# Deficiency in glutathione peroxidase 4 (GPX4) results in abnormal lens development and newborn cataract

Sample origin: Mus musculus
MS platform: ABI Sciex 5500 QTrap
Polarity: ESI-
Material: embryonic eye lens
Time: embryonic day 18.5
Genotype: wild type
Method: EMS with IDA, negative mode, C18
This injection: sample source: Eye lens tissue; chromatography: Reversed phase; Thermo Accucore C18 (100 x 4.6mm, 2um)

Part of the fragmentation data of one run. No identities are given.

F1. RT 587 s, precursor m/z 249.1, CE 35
-----
228.3	999
188.6	136
164.9	91
163.0	408
150.1	159
116.3	295
-----

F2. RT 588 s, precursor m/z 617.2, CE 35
-----
596.6	382
576.6	663
556.6	320
536.6	359
516.5	398
496.5	281
476.4	429
460.5	265
452.4	546
450.5	367
448.3	281
432.6	445
430.4	257
412.5	367
408.4	812
404.4	367
402.4	999
396.5	445
392.3	265
384.4	609
356.5	702
346.5	297
-----

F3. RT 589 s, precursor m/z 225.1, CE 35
-----
206.5	83
204.3	999
197.4	44
196.2	122
184.4	140
181.8	34
180.4	99
178.3	53
164.6	140
160.3	37
156.4	53
155.3	53
140.3	67
136.4	53
120.5	60
116.3	37
110.2	48
-----

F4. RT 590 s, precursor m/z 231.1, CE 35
-----
231.2	121
210.4	999
202.2	63
190.4	556
186.5	86
184.4	286
183.0	70
182.3	372
170.4	372
166.3	137
154.3	43
150.4	125
146.2	211
142.3	235
126.2	70
124.5	129
116.3	110
-----

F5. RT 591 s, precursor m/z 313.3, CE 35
-----
313.6	384
295.2	144
294.5	288
292.5	999
272.4	817
267.1	86
264.4	173
252.3	365
244.4	461
238.4	173
223.2	58
210.8	144
208.4	269
204.5	173
182.6	154
177.2	230
165.3	192
160.1	86
158.2	202
148.0	96
147.1	115
122.4	365
-----

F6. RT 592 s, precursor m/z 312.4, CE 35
-----
292.4	489
273.1	250
272.3	999
265.9	150
263.4	509
252.5	260
251.3	329
247.8	180
244.3	190
208.2	170
188.3	310
138.3	390
-----

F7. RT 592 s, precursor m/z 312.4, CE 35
-----
312.6	999
292.4	202
291.2	110
-----

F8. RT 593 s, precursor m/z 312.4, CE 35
-----
312.5	999
292.7	228
273.9	76
263.7	354
252.5	341
252.1	101
248.5	190
216.2	253
212.3	152
202.3	101
189.0	228
188.3	266
186.3	101
184.4	126
182.6	316
178.4	63
168.4	126
146.4	101
142.1	76
138.1	417
126.5	101
112.1	101
-----

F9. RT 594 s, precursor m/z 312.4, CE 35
-----
312.4	999
293.8	116
292.3	902
291.3	184
276.1	233
272.4	446
264.4	155
263.5	796
252.4	175
245.8	165
242.0	116
232.4	126
228.2	155
224.4	136
216.5	233
208.3	204
204.0	485
196.4	146
165.3	194
156.2	204
138.2	97
134.2	97
-----

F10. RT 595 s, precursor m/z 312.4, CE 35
-----
294.3	154
292.5	769
292.0	179
284.3	461
276.1	948
272.4	691
271.1	205
264.3	589
252.3	154
251.2	154
244.5	512
232.1	154
210.4	538
207.9	973
207.6	615
138.2	999
-----

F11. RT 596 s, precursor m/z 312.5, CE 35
-----
312.4	999
294.1	56
292.3	231
276.3	39
272.4	116
253.4	44
252.4	44
248.4	104
244.2	34
232.2	30
210.2	21
208.4	70
206.9	30
194.4	20
188.3	20
180.2	21
168.4	26
164.3	34
160.2	32
139.0	20
138.3	37
112.2	20
-----

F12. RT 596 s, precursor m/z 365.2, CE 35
-----
344.5	999
324.4	575
318.5	92
316.4	166
305.9	71
304.4	554
300.4	87
296.4	96
292.3	192
284.2	308
280.4	166
278.3	158
274.2	75
264.5	162
260.4	129
248.4	100
240.4	192
236.4	200
220.3	287
200.4	221
197.0	100
176.6	200
-----

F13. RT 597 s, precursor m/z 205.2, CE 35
-----
205.4	61
184.4	652
176.4	163
164.3	999
160.3	265
158.4	428
144.1	51
140.3	367
136.3	143
120.3	642
116.3	591
114.4	92
-----

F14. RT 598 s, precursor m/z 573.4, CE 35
-----
573.4	415
552.5	774
532.6	696
512.5	516
492.4	999
472.6	382
452.3	561
428.3	977
424.5	426
412.4	618
410.4	640
408.5	842
404.4	505
388.5	741
366.3	415
362.6	438
348.4	550
340.4	494
334.5	359
320.7	561
304.6	505
298.1	404
-----

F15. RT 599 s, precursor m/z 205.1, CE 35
-----
205.1	574
185.1	75
184.5	512
176.3	212
165.6	75
164.2	999
160.3	300
158.6	387
156.6	487
154.1	125
146.4	75
144.3	287
120.3	562
116.3	225
-----

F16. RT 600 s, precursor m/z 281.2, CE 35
-----
260.4	999
241.0	98
240.4	509
236.5	147
234.3	184
220.5	245
216.5	190
212.3	135
204.3	141
200.2	178
198.2	74
196.2	294
192.4	110
188.7	147
177.1	166
176.3	374
174.5	110
164.3	190
150.5	110
149.1	98
138.2	92
128.3	166
-----

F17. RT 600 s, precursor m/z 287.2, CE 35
-----
266.3	235
246.4	244
240.5	235
233.6	50
232.3	529
226.6	87
214.6	92
206.4	48
202.4	53
182.3	230
178.3	104
132.4	999
130.3	53
116.3	132
112.3	272
-----

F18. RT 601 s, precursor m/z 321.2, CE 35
-----
300.5	999
282.5	195
280.4	608
260.8	101
260.3	179
254.5	257
253.2	62
252.3	367
250.4	70
240.2	164
236.2	515
234.8	164
232.3	382
216.4	78
212.3	94
211.3	94
198.6	164
196.4	281
192.3	86
176.5	234
140.4	117
108.2	78
-----

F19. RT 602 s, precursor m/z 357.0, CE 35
-----
338.4	127
336.4	623
316.4	999
312.6	54
310.4	93
298.4	71
296.5	96
292.3	114
290.1	71
276.3	81
274.3	106
272.2	116
270.6	56
252.3	87
232.4	81
224.3	83
216.5	56
212.3	52
204.3	69
192.4	50
180.3	83
120.4	66
-----

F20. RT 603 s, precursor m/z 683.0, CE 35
-----
682.7	999
662.7	246
622.7	246
582.5	294
562.5	253
518.5	335
516.5	198
498.5	233
478.5	547
474.5	198
466.4	267
458.3	513
454.5	315
450.4	178
438.3	397
424.6	185
422.6	212
418.4	192
384.5	246
382.4	233
344.4	308
312.4	246
-----

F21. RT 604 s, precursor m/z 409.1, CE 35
-----
390.6	166
388.9	137
388.4	427
380.4	104
368.5	551
360.4	83
350.3	83
348.4	505
342.4	104
340.6	315
328.5	398
324.5	120
308.7	249
304.4	999
302.4	124
300.6	91
298.5	58
290.7	66
284.6	50
258.6	58
218.4	54
192.7	41
-----

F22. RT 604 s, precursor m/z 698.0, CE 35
-----
697.7	616
677.6	999
617.5	506
609.8	370
593.6	192
557.6	698
511.7	274
503.6	246
471.6	493
454.5	246
452.5	301
449.4	164
433.3	164
429.9	383
425.5	315
409.9	246
405.4	274
403.5	260
360.4	192
349.2	164
326.4	287
315.3	370
-----

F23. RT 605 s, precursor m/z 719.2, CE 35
-----
698.7	532
678.7	599
658.6	866
618.7	532
614.9	549
578.5	582
538.5	516
526.5	532
514.7	849
492.6	966
490.4	732
474.5	899
466.5	599
430.4	549
428.3	732
426.7	999
400.6	682
392.3	516
386.2	682
372.6	666
368.5	716
322.6	566
-----

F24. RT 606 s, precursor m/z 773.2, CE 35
-----
773.3	516
752.7	548
712.8	666
672.6	763
652.7	558
632.6	505
608.5	999
588.7	601
568.6	623
548.5	569
540.5	720
526.5	505
508.6	548
488.4	612
454.4	591
446.6	462
442.3	569
414.4	451
376.5	462
370.6	451
358.5	440
300.6	494
-----

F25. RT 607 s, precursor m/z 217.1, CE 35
-----
198.3	226
196.4	737
189.4	78
188.3	156
176.9	117
176.2	117
172.3	117
170.4	125
166.5	86
156.3	999
153.0	78
152.4	160
150.5	70
148.2	98
144.1	70
138.6	90
136.3	254
132.1	144
128.2	148
112.2	226
104.3	98
-----

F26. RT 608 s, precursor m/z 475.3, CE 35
-----
454.5	999
434.4	768
414.4	640
394.4	255
388.4	191
382.4	426
374.4	644
350.5	359
334.4	245
330.4	583
326.4	355
320.4	349
318.4	178
312.3	184
310.5	282
308.4	178
306.3	188
304.6	329
302.4	312
300.5	332
298.4	255
213.4	436
-----

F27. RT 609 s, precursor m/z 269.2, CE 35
-----
250.6	97
249.1	112
248.3	768
240.5	119
228.4	999
222.6	119
220.5	52
208.3	186
204.5	164
200.5	157
192.5	89
188.5	67
184.9	216
184.5	75
183.1	112
182.4	52
180.5	201
164.4	224
116.1	164
108.3	119
-----

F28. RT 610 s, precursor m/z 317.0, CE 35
-----
296.2	449
276.5	347
275.9	313
274.2	237
270.5	576
256.4	957
252.6	330
248.5	279
244.5	237
236.0	297
232.4	999
229.6	254
228.3	652
214.3	398
212.3	830
192.4	678
188.5	288
184.1	356
180.3	279
170.2	246
168.3	407
164.5	313
-----

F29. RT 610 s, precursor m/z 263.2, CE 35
-----
244.7	82
242.4	999
234.3	87
222.4	571
218.3	97
214.3	158
202.7	204
202.1	122
194.4	331
190.4	102
186.3	41
182.3	76
178.1	158
168.1	66
158.4	92
156.3	275
148.1	31
130.1	71
-----

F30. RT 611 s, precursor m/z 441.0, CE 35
-----
422.5	89
420.3	618
400.5	226
392.3	93
380.4	622
360.5	74
354.5	179
352.3	128
340.5	156
336.7	397
336.2	124
334.4	187
320.5	190
317.6	159
316.4	999
310.7	136
300.5	78
296.5	105
292.2	62
272.3	70
248.6	62
171.5	62
-----

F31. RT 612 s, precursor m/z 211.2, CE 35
-----
190.3	999
183.1	140
182.2	230
172.5	235
170.2	574
168.2	195
167.2	130
166.4	364
164.1	35
162.4	279
156.3	120
155.4	299
148.4	120
147.0	60
146.4	95
142.3	344
138.4	155
136.4	749
126.2	250
116.1	40
-----

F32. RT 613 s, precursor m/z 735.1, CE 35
-----
734.8	999
714.7	839
674.5	266
654.6	400
614.7	320
610.3	280
572.4	293
570.5	400
534.5	639
530.5	719
480.6	373
474.4	266
466.5	653
462.5	693
460.5	266
442.4	320
402.4	280
398.4	440
390.5	253
382.3	426
334.5	253
300.3	253
-----

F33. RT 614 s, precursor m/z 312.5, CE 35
-----
292.4	717
272.1	434
268.7	326
252.5	804
248.2	195
228.5	999
208.4	738
204.6	347
180.4	369
-----

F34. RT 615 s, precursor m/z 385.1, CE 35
-----
366.4	118
364.4	999
344.5	693
342.7	98
340.5	208
338.8	179
325.0	106
324.4	791
320.5	102
316.3	346
304.5	689
300.5	184
284.4	232
280.2	139
276.4	102
260.3	143
258.5	139
254.4	135
240.2	135
232.5	224
220.2	298
208.4	102
-----

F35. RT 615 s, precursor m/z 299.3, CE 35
-----
278.5	60
270.6	32
258.3	41
252.2	52
238.4	999
232.3	39
214.5	58
200.6	45
196.4	891
194.3	130
170.5	45
168.5	34
154.3	386
134.3	34
127.7	41
124.1	45
-----

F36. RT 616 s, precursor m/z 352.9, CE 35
-----
334.4	82
332.4	999
316.4	127
312.4	524
308.4	85
304.5	188
292.1	45
274.6	148
272.5	97
268.4	136
266.4	118
252.3	54
249.2	42
248.4	288
228.4	278
218.2	45
216.6	82
204.4	70
200.4	57
198.5	64
167.1	48
154.4	79
-----

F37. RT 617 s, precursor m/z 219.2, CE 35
-----
198.4	87
172.4	999
171.5	34
156.4	65
154.3	102
-----

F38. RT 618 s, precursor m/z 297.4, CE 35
-----
297.2	999
277.6	197
276.4	506
257.6	176
256.3	815
252.3	111
250.5	73
248.2	94
236.4	506
232.3	227
216.4	197
214.4	133
213.4	94
212.2	326
208.6	133
204.4	159
196.3	141
192.3	184
180.2	141
172.3	172
152.3	124
144.2	116
-----

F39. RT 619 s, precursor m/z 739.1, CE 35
-----
738.8	999
718.8	388
678.5	581
668.8	239
658.6	492
618.5	537
594.7	253
532.5	447
528.4	253
514.5	537
503.7	447
494.4	209
488.5	388
486.6	283
474.5	432
448.4	239
436.5	388
422.4	447
420.4	507
407.9	567
406.5	268
352.6	358
-----

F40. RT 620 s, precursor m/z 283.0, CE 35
-----
264.5	172
262.4	999
254.5	138
242.4	517
239.2	34
238.3	317
236.4	117
234.4	165
222.2	379
218.4	269
216.2	558
206.6	221
202.6	124
198.4	200
196.2	55
194.3	255
178.8	510
176.9	41
156.6	159
154.1	41
132.3	90
128.1	55
-----

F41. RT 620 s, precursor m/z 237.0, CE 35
-----
237.4	241
216.4	999
196.3	302
192.7	113
190.5	103
188.4	154
176.3	113
172.3	133
170.4	154
168.1	87
166.4	138
153.3	82
152.3	287
146.4	87
132.6	138
124.3	144
-----

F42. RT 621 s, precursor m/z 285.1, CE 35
-----
266.3	162
264.5	992
244.3	999
224.7	63
224.3	70
220.4	225
217.6	162
216.5	570
210.6	274
204.3	324
200.6	246
196.4	380
194.6	211
188.6	99
182.3	127
180.3	486
176.8	70
170.5	127
162.7	190
160.1	106
148.5	162
136.3	134
-----

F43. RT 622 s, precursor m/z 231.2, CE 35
-----
231.4	65
212.3	65
210.4	999
202.5	174
190.6	119
190.3	174
186.4	87
184.6	358
182.2	239
170.2	206
169.0	54
166.2	185
162.2	65
156.1	54
150.2	109
146.2	109
144.1	130
142.3	65
140.4	43
124.4	130
116.3	98
112.5	33
-----

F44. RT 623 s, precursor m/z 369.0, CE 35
-----
348.5	999
328.4	626
324.5	83
320.5	150
308.5	552
304.5	196
302.4	101
300.4	233
284.4	91
280.2	128
268.2	101
264.4	344
248.3	108
244.4	412
240.4	91
236.5	174
226.3	83
224.4	150
220.3	106
216.3	147
178.3	103
176.0	128
-----

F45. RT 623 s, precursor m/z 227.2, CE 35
-----
208.9	49
208.3	39
206.3	602
199.2	44
198.2	117
187.2	73
186.4	318
182.6	225
178.4	206
166.3	113
163.1	64
162.4	999
158.3	142
150.2	44
142.3	489
140.2	127
138.3	54
128.3	39
126.3	34
120.3	69
114.3	59
-----

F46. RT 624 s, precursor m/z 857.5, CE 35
-----
857.3	999
600.8	46
570.8	47
552.8	206
438.5	29
408.8	44
390.6	580
314.7	19
303.3	27
302.6	329
222.1	22
-----

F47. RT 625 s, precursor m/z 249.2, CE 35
-----
249.3	113
229.3	62
228.3	999
208.5	271
204.6	56
200.1	333
188.4	350
180.6	56
164.4	378
144.2	147
116.2	113
108.1	40
-----

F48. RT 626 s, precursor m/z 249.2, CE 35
-----
228.2	999
208.3	400
205.0	73
204.4	218
188.4	545
182.2	73
180.7	254
164.7	182
160.4	200
116.4	400
-----

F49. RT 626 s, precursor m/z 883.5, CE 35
-----
883.3	999
601.0	35
596.8	102
578.9	300
438.6	31
434.9	37
416.6	603
303.6	30
302.5	398
240.4	30
-----

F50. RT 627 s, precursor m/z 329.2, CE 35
-----
308.4	999
288.3	244
282.6	252
280.4	146
268.8	162
268.3	114
260.5	130
250.3	97
246.1	130
244.5	203
240.5	195
224.5	146
220.7	414
206.9	73
204.4	106
198.1	97
184.3	106
176.5	154
170.4	73
161.0	73
140.2	65
112.2	374
-----

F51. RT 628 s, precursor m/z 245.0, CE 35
-----
224.4	927
216.5	600
204.4	999
200.3	96
198.6	255
196.4	101
184.4	192
180.3	764
178.4	101
176.2	38
165.0	96
160.4	144
154.5	43
152.6	48
146.2	96
140.2	53
128.2	106
118.4	96
-----

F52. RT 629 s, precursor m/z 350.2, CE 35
-----
330.2	283
329.2	999
317.3	113
309.5	528
289.2	320
281.4	113
269.4	584
265.1	603
260.3	113
246.2	94
245.3	151
225.4	396
221.5	471
217.5	189
204.3	94
195.5	151
176.2	679
171.4	377
157.1	264
132.4	264
118.1	226
112.1	264
-----

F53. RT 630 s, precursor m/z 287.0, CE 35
-----
287.4	39
266.4	447
248.4	64
246.5	125
242.1	34
240.6	279
233.3	159
232.3	479
226.4	34
218.3	50
206.6	43
206.1	43
202.3	186
182.3	222
180.4	95
174.5	39
170.3	54
132.3	999
116.3	68
112.4	102
-----

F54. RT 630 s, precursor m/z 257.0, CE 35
-----
257.3	63
238.4	236
236.6	176
228.4	53
216.4	231
210.4	70
196.4	999
194.8	39
188.5	51
182.5	65
180.2	58
170.5	67
166.8	36
158.5	58
154.3	864
152.2	89
146.3	58
128.3	72
-----

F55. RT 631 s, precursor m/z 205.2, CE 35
-----
184.4	266
184.0	82
176.1	31
164.3	999
160.5	379
156.2	92
154.1	190
144.2	266
140.4	446
136.2	266
120.3	302
119.8	31
116.3	902
-----

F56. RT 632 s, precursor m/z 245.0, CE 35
-----
226.4	77
225.5	179
224.3	610
216.3	374
204.5	856
200.5	256
198.5	138
196.4	123
188.1	36
185.0	41
184.0	61
181.0	164
180.4	999
178.5	159
176.2	307
164.5	51
163.0	41
157.2	41
156.4	102
140.3	143
136.2	46
-----

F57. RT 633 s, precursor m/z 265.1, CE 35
-----
244.2	999
224.9	190
224.3	166
221.4	59
216.5	309
204.2	262
195.2	36
194.1	285
180.5	59
179.4	59
178.3	250
160.4	143
122.4	178
110.2	190
-----

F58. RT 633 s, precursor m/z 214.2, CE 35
-----
214.5	328
157.1	32
155.4	999
-----

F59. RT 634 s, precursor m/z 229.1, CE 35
-----
229.5	636
208.9	484
208.2	999
200.8	151
200.3	363
188.5	726
184.4	348
182.7	287
180.8	166
180.3	363
168.7	348
164.6	394
160.2	348
148.2	182
144.4	484
142.4	575
138.1	227
136.7	227
132.6	318
120.3	227
116.3	454
-----

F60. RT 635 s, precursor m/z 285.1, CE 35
-----
264.3	999
248.2	42
246.4	500
244.3	736
240.1	56
224.3	333
220.5	666
216.3	569
210.4	292
204.5	166
200.4	264
198.3	194
196.5	125
191.2	111
181.6	125
180.2	389
176.3	500
166.3	278
160.3	541
132.2	125
128.5	139
124.0	417
-----

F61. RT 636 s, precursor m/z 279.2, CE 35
-----
258.3	577
250.0	78
238.3	850
232.4	999
230.3	461
220.0	52
218.7	247
218.3	162
214.5	208
210.6	214
198.2	136
196.2	58
194.5	318
193.0	65
192.5	97
186.3	110
174.2	117
170.5	214
164.3	104
150.4	136
146.5	175
120.4	117
-----

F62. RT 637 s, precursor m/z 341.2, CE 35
-----
322.5	142
320.4	610
300.4	492
298.2	115
281.3	75
280.4	628
260.3	30
256.4	57
254.3	121
238.4	999
236.3	350
232.1	54
228.4	48
217.2	63
216.4	589
214.3	63
197.2	57
196.3	420
154.2	103
-----

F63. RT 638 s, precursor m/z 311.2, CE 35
-----
311.5	382
292.3	370
290.5	999
274.3	407
270.3	432
266.6	197
250.2	247
238.1	123
220.4	296
206.3	296
186.0	185
178.2	148
137.1	358
-----
